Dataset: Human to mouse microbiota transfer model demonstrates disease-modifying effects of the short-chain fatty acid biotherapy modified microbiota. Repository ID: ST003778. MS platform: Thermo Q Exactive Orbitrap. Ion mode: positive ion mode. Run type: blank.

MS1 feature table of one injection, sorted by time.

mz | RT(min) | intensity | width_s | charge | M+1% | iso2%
258.1093 | 11.44 | 1.2e5 | 31 | - | - | -
135.0442 | 11.46 | 9.2e4 | 7 | - | - | -
221.1175 | 11.46 | 8.5e4 | 8 | - | - | -
509.2770 | 11.46 | 7.7e4 | 4 | - | - | -
182.1909 | 11.47 | 1.5e5 | 68 | - | - | -
163.1334 | 11.47 | 9.7e4 | 4 | - | - | -
215.1758 | 11.47 | 8.8e4 | 25 | - | - | -
166.1079 | 11.49 | 1.4e5 | 40 | - | - | -
472.3788 | 11.49 | 1.4e5 | 30 | - | - | -
200.0926 | 11.49 | 8.9e4 | 15 | - | - | -
212.1399 | 11.50 | 1.3e5 | 6 | - | - | -
150.0272 | 11.50 | 1.1e5 | 35 | - | - | -
212.1762 | 11.52 | 1.9e5 | 76 | - | - | -
434.1902 | 11.52 | 1.4e5 | 147 | - | - | -
340.2045 | 11.52 | 1.4e5 | 8 | - | - | -
113.0905 | 11.52 | 1.3e5 | 55 | - | - | -
116.1073 | 11.52 | 1.0e5 | 12 | - | - | -
210.1362 | 11.52 | 9.7e4 | 16 | - | - | -
167.0821 | 11.52 | 8.7e4 | 7 | - | - | -
398.2293 | 11.52 | 8.5e4 | 14 | - | - | -
170.1406 | 11.52 | 8.4e4 | 11 | - | - | -
183.0656 | 11.54 | 1.2e5 | 53 | - | - | -
816.7852 | 11.54 | 8.5e4 | 10 | - | - | -
354.1811 | 11.54 | 8.0e4 | 4 | - | - | -
242.1867 | 11.54 | 7.7e4 | 17 | - | - | -
187.1448 | 11.55 | 1.1e5 | 9 | - | - | -
226.1918 | 11.55 | 1.1e5 | 26 | - | - | -
223.1548 | 11.55 | 9.6e4 | 8 | - | - | -
148.0396 | 11.55 | 9.6e4 | 34 | - | - | -
195.1136 | 11.55 | 8.7e4 | 7 | - | - | -
370.2338 | 11.55 | 8.5e4 | 16 | - | - | -
182.0241 | 11.55 | 7.6e4 | 6 | - | - | -
224.1133 | 11.57 | 1.2e5 | 225 | - | - | -
179.1070 | 11.57 | 1.1e5 | 12 | - | - | -
238.1441 | 11.57 | 1.1e5 | 9 | - | - | -
100.0394 | 11.58 | 2.1e5 | 116 | - | - | -
685.8292 | 11.58 | 1.7e5 | 30 | - | - | -
636.7868 | 11.58 | 1.5e5 | 24 | - | - | -
340.3161 | 11.58 | 1.5e5 | 7 | - | - | -
227.1525 | 11.58 | 1.3e5 | 25 | - | - | -
